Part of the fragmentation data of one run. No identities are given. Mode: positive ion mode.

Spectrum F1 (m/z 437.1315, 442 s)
(65.993,11) / (66.009,9) / (80.046,100) / (82.065,7) / (95.010,11)
(97.025,10) / (138.052,42) / (145.047,6) / (164.067,9) / (180.062,10)
(182.077,10) / (184.074,73) / (187.075,30) / (198.053,11) / (201.073,31)
(205.047,17) / (207.064,14) / (207.134,12) / (208.072,33) / (209.168,4)
(224.104,9) / (224.129,11) / (236.070,10) / (248.104,23) / (275.117,26)
(291.108,22) / (293.125,54) / (294.100,4) / (294.124,12) / (304.117,16)
(309.193,7) / (369.091,12)

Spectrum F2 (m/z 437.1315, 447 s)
(80.046,46) / (96.019,11) / (109.049,9) / (120.043,14) / (124.012,15)
(124.075,8) / (138.054,73) / (170.105,12) / (174.092,13) / (180.062,33)
(182.095,21) / (184.074,48) / (197.085,21) / (198.054,6) / (206.056,52)
(207.066,51) / (208.073,41) / (210.093,13) / (248.104,15) / (253.136,9)
(260.969,10) / (275.115,51) / (293.125,100) / (309.121,14) / (354.952,6)
(392.132,5)

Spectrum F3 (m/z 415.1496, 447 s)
(184.076,36) / (226.122,56) / (253.135,6) / (269.129,8) / (353.150,100)
(397.140,30) / (415.150,12)

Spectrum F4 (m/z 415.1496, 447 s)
(169.052,11) / (184.076,100) / (185.080,4) / (211.098,5) / (212.108,7)
(226.122,30) / (253.134,5)

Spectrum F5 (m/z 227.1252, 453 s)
(119.076,31) / (128.059,77) / (180.080,100) / (183.061,98)

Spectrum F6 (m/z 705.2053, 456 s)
(309.121,11) / (335.052,10) / (393.142,100)

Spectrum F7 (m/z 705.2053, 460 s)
(309.122,10) / (335.052,16) / (393.142,100)

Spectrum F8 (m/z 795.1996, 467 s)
(295.105,11) / (381.058,100) / (382.060,4) / (405.106,8) / (437.131,11)

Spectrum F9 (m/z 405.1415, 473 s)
(108.089,18) / (135.004,20) / (143.072,11) / (157.086,4) / (158.094,19)
(159.072,7) / (160.075,6) / (161.043,17) / (162.015,56) / (162.051,13)
(168.082,5) / (170.057,17) / (174.125,6) / (183.066,14) / (184.076,100)
(185.078,5) / (185.119,11) / (186.053,12) / (187.099,12) / (198.052,8)
(200.142,13) / (203.056,41) / (204.063,9) / (207.066,30) / (207.854,4)
(224.071,7) / (226.122,24) / (293.124,15) / (321.121,11) / (363.130,9)
(372.108,10) / (377.144,14) / (387.130,9) / (405.143,52)

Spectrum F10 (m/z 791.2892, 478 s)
(405.142,33) / (409.137,100) / (791.290,34)

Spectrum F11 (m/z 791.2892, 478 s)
(309.122,51) / (377.111,35) / (405.142,61) / (409.137,100)

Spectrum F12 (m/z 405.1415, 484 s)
(67.017,49) / (107.008,8) / (122.961,18) / (174.092,28) / (176.041,11)
(176.066,20) / (184.076,100) / (184.142,4) / (184.210,10) / (185.077,63)
(192.972,13) / (200.093,26) / (202.120,26) / (212.075,9) / (216.140,50)
(224.066,60) / (225.139,14) / (228.063,12) / (238.118,6) / (249.104,52)
(266.114,63) / (293.123,41) / (302.076,33) / (306.091,38) / (320.110,48)
(335.766,13) / (359.144,11) / (359.655,9) / (377.145,22) / (385.046,13)
(387.309,5) / (403.134,7) / (405.142,22)

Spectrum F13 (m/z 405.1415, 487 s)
(99.079,22) / (159.066,20) / (162.013,9) / (170.057,10) / (173.114,57)
(177.056,100) / (177.105,5) / (183.945,31) / (184.076,42) / (212.106,22)
(226.121,60) / (226.141,20) / (234.109,19) / (237.814,14) / (251.114,8)
(282.101,47) / (291.109,12) / (294.020,34) / (361.793,5) / (363.132,21)
(377.144,20) / (405.139,37)

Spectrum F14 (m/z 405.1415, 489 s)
(158.984,10) / (184.072,100) / (185.094,13) / (187.060,22) / (195.099,31)
(240.101,22) / (241.244,17) / (293.126,65) / (320.089,26) / (335.133,28)
(356.046,59) / (359.138,9) / (387.130,47) / (405.138,20)

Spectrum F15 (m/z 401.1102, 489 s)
(182.081,29) / (351.134,27) / (365.149,5) / (383.100,51) / (383.160,100)
(401.111,38)

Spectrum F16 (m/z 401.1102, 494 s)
(170.060,5) / (182.081,57) / (323.054,10) / (351.133,15) / (365.149,8)
(383.102,55) / (383.160,100) / (384.163,8) / (401.112,57)

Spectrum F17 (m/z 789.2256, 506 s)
(165.016,5) / (291.111,4) / (309.121,100) / (419.122,61) / (451.149,69)

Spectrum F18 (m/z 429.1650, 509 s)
(184.076,36) / (226.122,30) / (269.128,66) / (287.139,100) / (411.155,5)

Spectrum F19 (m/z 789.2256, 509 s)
(165.016,5) / (291.110,5) / (309.121,100) / (351.131,4) / (419.121,69)
(451.147,72)

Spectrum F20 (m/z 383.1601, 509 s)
(182.081,100) / (184.075,37) / (226.123,7) / (347.139,6) / (365.149,20)

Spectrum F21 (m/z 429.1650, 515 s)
(184.076,100) / (226.123,46) / (269.128,35) / (287.139,11)

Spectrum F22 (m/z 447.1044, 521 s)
(101.022,38) / (115.051,26) / (115.075,5) / (130.062,17) / (143.084,7)
(169.051,23) / (170.060,100) / (174.093,25) / (184.075,50) / (185.057,25)
(185.076,12) / (186.222,98) / (187.065,5) / (198.089,19) / (200.101,5)
(202.087,4) / (259.141,31) / (289.150,8)

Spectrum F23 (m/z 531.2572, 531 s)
(71.086,32) / (147.958,8) / (160.078,4) / (226.124,35) / (226.153,3)
(266.112,10) / (308.153,7) / (340.195,29) / (365.980,2) / (383.211,2)
(500.793,2) / (503.260,36) / (527.918,2) / (531.259,100)

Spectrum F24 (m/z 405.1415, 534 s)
(59.049,15) / (115.056,36) / (170.060,100) / (170.086,6) / (174.091,57)
(184.075,38) / (190.050,13) / (193.053,7) / (203.054,28) / (228.059,42)
(237.101,18) / (344.117,7) / (357.126,5) / (374.119,9) / (387.127,8)

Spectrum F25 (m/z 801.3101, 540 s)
(389.109,18) / (389.146,74) / (390.148,6) / (435.151,7) / (801.310,100)

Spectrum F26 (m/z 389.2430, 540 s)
(43.017,6) / (69.033,4) / (139.024,10) / (229.073,14) / (289.094,100)
(347.138,14) / (371.137,27)

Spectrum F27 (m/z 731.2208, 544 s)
(387.131,74) / (388.140,51) / (731.222,100)

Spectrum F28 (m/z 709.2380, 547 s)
(309.075,10) / (365.148,67) / (366.158,100) / (367.165,6) / (691.227,45)
(709.238,89)

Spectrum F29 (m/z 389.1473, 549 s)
(175.039,15) / (221.119,3) / (305.813,1) / (371.139,14) / (389.144,100)

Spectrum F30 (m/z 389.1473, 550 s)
(55.054,36) / (80.948,7) / (187.059,24) / (189.065,14) / (229.072,28)
(253.320,5) / (269.035,39) / (269.125,3) / (276.100,5) / (297.037,6)
(297.077,2) / (327.091,17) / (389.149,100)

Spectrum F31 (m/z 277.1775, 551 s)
(131.976,10) / (141.069,100) / (141.118,5) / (150.026,60) / (183.066,94)
(183.121,5)

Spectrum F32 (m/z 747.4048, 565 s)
(203.087,1) / (235.105,2) / (281.125,1) / (348.187,2) / (405.118,2)
(405.146,2) / (473.237,28) / (509.275,3) / (588.314,6) / (616.310,29)
(617.312,1) / (634.321,18) / (634.375,2) / (635.320,3) / (703.379,4)
(747.405,100)

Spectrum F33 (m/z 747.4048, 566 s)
(235.103,3) / (281.126,4) / (289.095,3) / (348.183,2) / (376.179,4)
(378.179,3) / (405.139,3) / (411.068,1) / (429.212,4) / (473.237,36)
(486.265,2) / (557.549,2) / (588.317,9) / (590.289,2) / (605.328,4)
(616.310,29) / (634.323,27) / (635.324,2) / (703.379,3) / (704.382,3)
(747.405,100)

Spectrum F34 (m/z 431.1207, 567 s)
(289.095,16) / (389.147,12) / (390.151,100) / (399.096,17) / (431.121,59)

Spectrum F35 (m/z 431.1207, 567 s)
(165.015,12) / (289.095,68) / (389.148,14) / (390.151,100) / (399.095,20)
(431.121,11)

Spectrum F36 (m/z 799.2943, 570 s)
(389.147,20) / (401.109,3) / (433.137,58) / (799.296,100)

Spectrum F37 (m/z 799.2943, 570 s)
(389.148,44) / (401.111,21) / (433.138,100) / (799.294,7)

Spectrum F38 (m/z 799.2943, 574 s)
(165.016,11) / (291.111,94) / (389.147,69) / (401.111,100) / (433.137,52)

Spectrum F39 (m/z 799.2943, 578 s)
(165.015,10) / (291.110,100) / (389.147,27) / (401.111,49) / (433.137,38)

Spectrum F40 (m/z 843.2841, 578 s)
(165.016,12) / (291.110,100) / (292.115,4) / (333.121,4) / (401.111,25)
(433.137,65) / (434.138,4)

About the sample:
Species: Aspergillus section Flavi
Instrument: Agilent Quadrupole Time-of-Flight LC/MS
Material: agar culture plugs
Medium: Czapek yeast agar (CYA)
Extract: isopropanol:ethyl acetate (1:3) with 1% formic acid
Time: 7 days
Dataset: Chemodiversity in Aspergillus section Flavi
